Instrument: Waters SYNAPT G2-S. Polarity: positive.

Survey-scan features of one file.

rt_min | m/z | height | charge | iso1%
0.57 | 431.529 | 1.1e3 | - | -
0.57 | 175.149 | 7.7e2 | - | -
0.62 | 137.065 | 1.4e3 | - | -
0.62 | 371.036 | 1.4e3 | - | -
0.62 | 87.005 | 9.6e2 | - | -
0.62 | 237.183 | 8.9e2 | - | -
0.62 | 621.330 | 8.2e2 | - | -
0.65 | 528.159 | 3.0e3 | - | -
0.65 | 384.562 | 2.3e3 | - | -
0.65 | 627.219 | 1.3e3 | - | -
0.65 | 459.986 | 1.3e3 | - | -
0.65 | 526.394 | 9.9e2 | - | -
0.65 | 175.919 | 8.3e2 | - | -
0.65 | 706.507 | 7.6e2 | - | -
0.65 | 579.532 | 7.4e2 | - | -
0.69 | 691.488 | 1.4e3 | - | -
0.69 | 639.000 | 1.3e3 | - | -
0.69 | 733.531 | 1.1e3 | - | -
0.69 | 479.269 | 9.8e2 | - | -
0.69 | 565.518 | 9.6e2 | - | -
0.69 | 832.680 | 9.2e2 | - | -
0.69 | 703.546 | 8.6e2 | - | -
0.69 | 311.166 | 8.6e2 | - | -
0.69 | 396.905 | 7.4e2 | - | -
0.69 | 83.086 | 6.9e2 | - | -
0.72 | 424.502 | 1.3e3 | - | -
0.72 | 96.937 | 8.3e2 | - | -
0.72 | 155.974 | 8.2e2 | - | -
0.72 | 564.355 | 6.8e2 | - | -
0.76 | 174.128 | 1.3e3 | - | -
0.76 | 381.176 | 1.1e3 | - | -
0.76 | 299.294 | 9.6e2 | - | -
0.76 | 339.344 | 9.1e2 | - | -
0.76 | 747.545 | 8.9e2 | - | -
0.76 | 166.097 | 8.5e2 | - | -
0.76 | 363.790 | 8.2e2 | - | -
0.76 | 506.185 | 7.8e2 | - | -
0.81 | 611.348 | 1.3e3 | - | -
0.81 | 138.990 | 1.1e3 | - | -
0.81 | 123.092 | 1.0e3 | - | -
0.81 | 121.028 | 1.0e3 | - | -
0.81 | 819.362 | 8.5e2 | - | -
0.81 | 263.237 | 8.4e2 | - | -
0.81 | 463.944 | 8.2e2 | - | -
0.81 | 830.666 | 7.6e2 | - | -
0.81 | 199.096 | 7.1e2 | - | -
0.84 | 857.695 | 1.2e3 | - | -
0.84 | 244.867 | 1.1e3 | - | -
0.84 | 869.693 | 1.0e3 | - | -
0.84 | 195.913 | 9.8e2 | - | -
0.84 | 411.309 | 8.6e2 | - | -
0.84 | 841.290 | 8.5e2 | - | -
0.84 | 126.960 | 8.3e2 | - | -
0.84 | 167.035 | 8.0e2 | - | -
0.84 | 365.275 | 7.3e2 | - | -
0.84 | 1028.289 | 6.1e2 | - | -
0.88 | 818.666 | 1.3e3 | - | -
0.88 | 677.472 | 1.1e3 | - | -
0.88 | 692.490 | 9.2e2 | - | -
0.88 | 720.524 | 9.1e2 | - | -
0.88 | 197.996 | 8.8e2 | - | -
0.88 | 804.652 | 8.7e2 | - | -
0.88 | 135.081 | 8.3e2 | - | -
0.88 | 231.119 | 8.0e2 | - | -
0.88 | 739.891 | 7.7e2 | - | -
0.91 | 326.214 | 1.0e3 | - | -
0.91 | 260.936 | 9.9e2 | - | -
0.91 | 186.186 | 9.1e2 | - | -
0.91 | 101.950 | 6.8e2 | - | -
0.94 | 425.325 | 1.2e3 | - | -
0.94 | 459.984 | 8.6e2 | - | -
0.94 | 330.058 | 8.5e2 | - | -
0.94 | 107.086 | 7.7e2 | - | -
1.00 | 341.195 | 8.9e2 | - | -
1.00 | 216.127 | 8.4e2 | - | -
1.00 | 171.101 | 7.0e2 | - | -
1.03 | 817.663 | 1.8e3 | - | -
1.03 | 264.081 | 9.2e2 | - | -
1.03 | 106.005 | 8.2e2 | - | -
1.03 | 177.090 | 7.0e2 | - | -
1.07 | 505.037 | 1.3e3 | - | -
1.07 | 473.610 | 1.2e3 | - | -
1.07 | 339.344 | 8.8e2 | - | -
1.07 | 381.250 | 8.8e2 | - | -
1.07 | 395.168 | 8.5e2 | - | -
1.07 | 706.505 | 8.4e2 | - | -
1.07 | 485.302 | 8.1e2 | - | -
1.07 | 495.439 | 7.6e2 | - | -
1.10 | 354.284 | 9.0e2 | - | -
1.10 | 565.353 | 9.0e2 | - | -
1.10 | 621.332 | 8.9e2 | - | -
1.10 | 844.685 | 8.6e2 | - | -
1.10 | 81.070 | 6.7e2 | - | -
1.13 | 431.241 | 1.3e3 | - | -
1.13 | 611.344 | 9.3e2 | - | -
1.13 | 371.226 | 8.6e2 | - | -
1.13 | 161.133 | 8.5e2 | - | -
1.13 | 1054.307 | 6.8e2 | - | -
1.19 | 140.082 | 1.1e3 | - | -
1.22 | 201.864 | 1.0e3 | - | -
1.22 | 357.238 | 8.8e2 | - | -
1.22 | 865.052 | 8.6e2 | - | -
1.22 | 406.171 | 7.5e2 | - | -
1.22 | 199.096 | 7.1e2 | - | -
1.22 | 396.906 | 6.8e2 | - | -
1.25 | 846.700 | 9.7e2 | - | -
1.25 | 856.070 | 8.7e2 | - | -
1.25 | 327.200 | 8.2e2 | - | -
1.25 | 232.990 | 6.7e2 | - | -
1.29 | 114.970 | 1.3e3 | - | -
1.29 | 170.927 | 1.0e3 | - | -
1.29 | 415.253 | 9.5e2 | - | -
1.29 | 463.943 | 8.6e2 | - | -
1.29 | 123.117 | 6.7e2 | - | -
1.32 | 231.120 | 1.1e3 | - | -
1.32 | 256.263 | 1.0e3 | - | -
1.32 | 536.162 | 8.7e2 | - | -
1.32 | 275.163 | 6.3e2 | - | -
1.32 | 195.912 | 6.2e2 | - | -
1.38 | 829.665 | 1.1e3 | - | -
1.38 | 242.886 | 9.3e2 | - | -
1.38 | 245.137 | 6.7e2 | - | -
1.38 | 365.278 | 6.0e2 | - | -
1.41 | 727.988 | 1.1e3 | - | -
1.41 | 409.271 | 1.0e3 | - | -
1.41 | 260.937 | 9.4e2 | - | -
1.41 | 801.635 | 9.3e2 | - | -
1.41 | 425.044 | 7.3e2 | - | -
1.44 | 538.489 | 1.0e3 | - | -
1.44 | 272.879 | 8.2e2 | - | -
1.44 | 411.142 | 7.7e2 | - | -
1.44 | 717.562 | 6.2e2 | - | -
1.48 | 668.617 | 8.2e2 | - | -
1.48 | 278.833 | 7.6e2 | - | -
1.48 | 790.637 | 7.3e2 | - | -
1.48 | 167.034 | 6.7e2 | - | -
1.51 | 451.171 | 9.6e2 | - | -
1.51 | 775.617 | 9.3e2 | - | -
1.51 | 149.082 | 8.2e2 | - | -
1.51 | 409.544 | 8.0e2 | - | -
1.51 | 177.091 | 6.6e2 | - | -
1.51 | 855.677 | 6.4e2 | - | -
1.56 | 457.290 | 9.6e2 | - | -
1.56 | 430.040 | 9.0e2 | - | -
1.56 | 467.227 | 8.4e2 | - | -
1.63 | 380.223 | 8.6e2 | - | -
1.63 | 186.185 | 7.9e2 | - | -
1.63 | 376.819 | 6.8e2 | - | -
1.67 | 381.248 | 9.1e2 | - | -
1.67 | 469.328 | 7.9e2 | - | -
1.70 | 191.180 | 8.5e2 | - | -
1.70 | 123.092 | 7.7e2 | - | -
1.75 | 148.087 | 8.6e2 | - | -
1.75 | 195.913 | 8.2e2 | - | -
1.79 | 196.002 | 8.3e2 | - | -
1.82 | 260.936 | 8.9e2 | - | -
1.82 | 445.525 | 8.7e2 | - | -
